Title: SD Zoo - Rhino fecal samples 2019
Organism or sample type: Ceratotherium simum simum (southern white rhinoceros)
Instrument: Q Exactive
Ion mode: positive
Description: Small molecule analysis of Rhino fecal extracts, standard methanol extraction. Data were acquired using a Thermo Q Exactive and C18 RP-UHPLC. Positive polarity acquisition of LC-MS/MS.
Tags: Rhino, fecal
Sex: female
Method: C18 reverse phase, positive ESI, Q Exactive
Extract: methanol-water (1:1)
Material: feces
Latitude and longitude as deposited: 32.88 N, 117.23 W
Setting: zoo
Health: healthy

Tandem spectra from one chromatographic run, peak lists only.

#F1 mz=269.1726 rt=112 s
	mz=59.0698 int=5
	mz=60.9363 int=5
	mz=245.1429 int=7
	mz=269.1725 int=100

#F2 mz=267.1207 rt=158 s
	mz=70.9589 int=5
	mz=117.0715 int=4
	mz=164.9005 int=4
	mz=244.1334 int=4
	mz=245.0329 int=5
	mz=267.1203 int=100

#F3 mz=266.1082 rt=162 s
	mz=51.0596 int=4
	mz=67.0366 int=5
	mz=85.9552 int=4
	mz=100.0755 int=10
	mz=266.1082 int=100

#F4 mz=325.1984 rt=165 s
	mz=285.7701 int=5
	mz=289.1551 int=11
	mz=325.1989 int=100

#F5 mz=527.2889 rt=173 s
	mz=137.9367 int=5
	mz=214.8374 int=5
	mz=265.1118 int=35
	mz=273.1394 int=8
	mz=283.1217 int=100
	mz=284.1267 int=8
	mz=301.1318 int=85
	mz=319.1431 int=63
	mz=345.0215 int=6
	mz=491.2659 int=12
	mz=509.2755 int=28
	mz=527.2906 int=90

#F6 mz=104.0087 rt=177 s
	mz=58.0656 int=4
	mz=60.9869 int=7
	mz=78.9972 int=17
	mz=97.0076 int=100
	mz=99.0033 int=8

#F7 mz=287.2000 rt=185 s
	mz=93.0700 int=22
	mz=95.0850 int=12
	mz=101.0591 int=13
	mz=103.0907 int=12
	mz=128.1071 int=14
	mz=135.1169 int=28
	mz=140.0706 int=16
	mz=147.1169 int=42
	mz=227.1806 int=17
	mz=232.9713 int=14
	mz=251.1796 int=25
	mz=269.1121 int=21
	mz=269.1903 int=35
	mz=287.1995 int=100

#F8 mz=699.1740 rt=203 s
	mz=249.0437 int=12
	mz=299.0933 int=4
	mz=325.0749 int=36
	mz=326.0800 int=4
	mz=343.0857 int=49
	mz=361.0960 int=3
	mz=369.0644 int=74
	mz=370.0673 int=9
	mz=387.0752 int=100
	mz=388.0799 int=13
	mz=616.8565 int=3

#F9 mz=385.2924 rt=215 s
	mz=69.9311 int=2
	mz=105.0694 int=3
	mz=183.0645 int=2
	mz=208.9267 int=2
	mz=295.8197 int=2
	mz=367.1813 int=2
	mz=381.9598 int=2
	mz=385.2927 int=100

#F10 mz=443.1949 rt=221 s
	mz=101.0609 int=3
	mz=241.0748 int=30
	mz=259.0588 int=8
	mz=259.0855 int=100
	mz=260.0899 int=6
	mz=277.0959 int=81
	mz=302.1971 int=6
	mz=312.1042 int=4
	mz=361.8460 int=4
	mz=443.1949 int=35

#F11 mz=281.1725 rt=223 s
	mz=60.9347 int=5
	mz=87.9345 int=6
	mz=107.9298 int=6
	mz=253.8000 int=6
	mz=259.0863 int=17
	mz=277.0953 int=7
	mz=281.1725 int=100

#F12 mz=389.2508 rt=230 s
	mz=83.0396 int=3
	mz=104.0707 int=10
	mz=145.1275 int=5
	mz=312.0262 int=4
	mz=389.2509 int=100

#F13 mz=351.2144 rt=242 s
	mz=81.0313 int=3
	mz=184.8320 int=3
	mz=311.8772 int=5
	mz=333.2044 int=4
	mz=351.2145 int=100

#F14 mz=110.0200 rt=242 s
	mz=67.0547 int=10
	mz=72.9375 int=4
	mz=77.9989 int=10
	mz=81.0700 int=5
	mz=87.0042 int=100
	mz=88.0043 int=3
	mz=96.0094 int=13
	mz=105.0032 int=5

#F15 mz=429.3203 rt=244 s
	mz=118.0863 int=47
	mz=167.9901 int=5
	mz=429.3185 int=100

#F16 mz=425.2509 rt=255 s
	mz=59.0497 int=18
	mz=192.1855 int=6
	mz=221.8917 int=7
	mz=394.2042 int=6
	mz=425.2509 int=100

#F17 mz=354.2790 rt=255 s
	mz=71.9317 int=3
	mz=131.9387 int=4
	mz=281.0637 int=4
	mz=354.2792 int=100

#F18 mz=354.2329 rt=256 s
	mz=315.9727 int=10
	mz=354.2334 int=100

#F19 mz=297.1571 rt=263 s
	mz=56.9777 int=5
	mz=61.0710 int=6
	mz=147.0656 int=14
	mz=259.8798 int=7
	mz=297.1576 int=100

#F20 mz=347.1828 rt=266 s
	mz=53.6828 int=5
	mz=56.3646 int=5
	mz=59.5092 int=5
	mz=61.4184 int=5
	mz=68.1735 int=6
	mz=68.6542 int=5
	mz=93.4974 int=7
	mz=292.4184 int=7
	mz=347.1831 int=100

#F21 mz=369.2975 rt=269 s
	mz=135.8716 int=5
	mz=192.0812 int=6
	mz=209.0783 int=13
	mz=287.1177 int=7
	mz=369.2988 int=100

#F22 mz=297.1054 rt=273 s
	mz=124.0984 int=5
	mz=209.0778 int=6
	mz=232.9281 int=6
	mz=270.7291 int=5
	mz=279.0742 int=100
	mz=280.0770 int=8

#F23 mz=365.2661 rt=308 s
	mz=66.9705 int=2
	mz=98.1137 int=3
	mz=228.2685 int=2
	mz=249.1335 int=2
	mz=365.2667 int=100

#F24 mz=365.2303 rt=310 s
	mz=90.9366 int=5
	mz=107.0854 int=6
	mz=112.9017 int=6
	mz=113.8701 int=7
	mz=272.0575 int=6
	mz=365.2288 int=100

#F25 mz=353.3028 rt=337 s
	mz=55.9129 int=5
	mz=83.0891 int=6
	mz=123.0422 int=7
	mz=259.0854 int=6
	mz=262.0737 int=7
	mz=353.3031 int=100

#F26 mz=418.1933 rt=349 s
	mz=50.0117 int=5
	mz=56.9652 int=16
	mz=170.9638 int=11
	mz=188.9739 int=20
	mz=281.1800 int=9
	mz=295.1952 int=27
	mz=299.1893 int=36
	mz=303.3591 int=7
	mz=313.2060 int=11
	mz=317.1989 int=11
	mz=359.1562 int=13
	mz=377.1671 int=100
	mz=395.1772 int=85
	mz=396.1785 int=11
	mz=413.1894 int=9

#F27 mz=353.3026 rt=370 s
	mz=111.8556 int=7
	mz=111.8653 int=6
	mz=123.0421 int=8
	mz=195.0981 int=8
	mz=353.3031 int=100

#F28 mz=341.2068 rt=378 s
	mz=56.0752 int=4
	mz=62.9822 int=16
	mz=200.9610 int=6
	mz=271.9767 int=5
	mz=323.1955 int=20
	mz=341.2069 int=100

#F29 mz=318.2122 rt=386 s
	mz=78.9164 int=4
	mz=103.9436 int=4
	mz=195.8450 int=4
	mz=267.7711 int=3
	mz=318.2123 int=100

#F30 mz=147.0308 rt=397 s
	mz=97.0075 int=4
	mz=122.0190 int=5
	mz=123.9645 int=14
	mz=124.0150 int=100
	mz=142.0256 int=12
	mz=147.0306 int=3

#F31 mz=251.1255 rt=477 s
	mz=193.0838 int=82
	mz=251.1255 int=100

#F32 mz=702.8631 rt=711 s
	mz=56.9708 int=4
	mz=58.9210 int=4
	mz=78.0484 int=4
	mz=90.9767 int=56
	mz=92.8982 int=5
	mz=156.8219 int=4
	mz=158.9642 int=54
	mz=226.9517 int=100
	mz=362.9254 int=14

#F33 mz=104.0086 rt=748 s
	mz=60.9869 int=6
	mz=78.9972 int=16
	mz=97.0077 int=100
	mz=99.0032 int=8
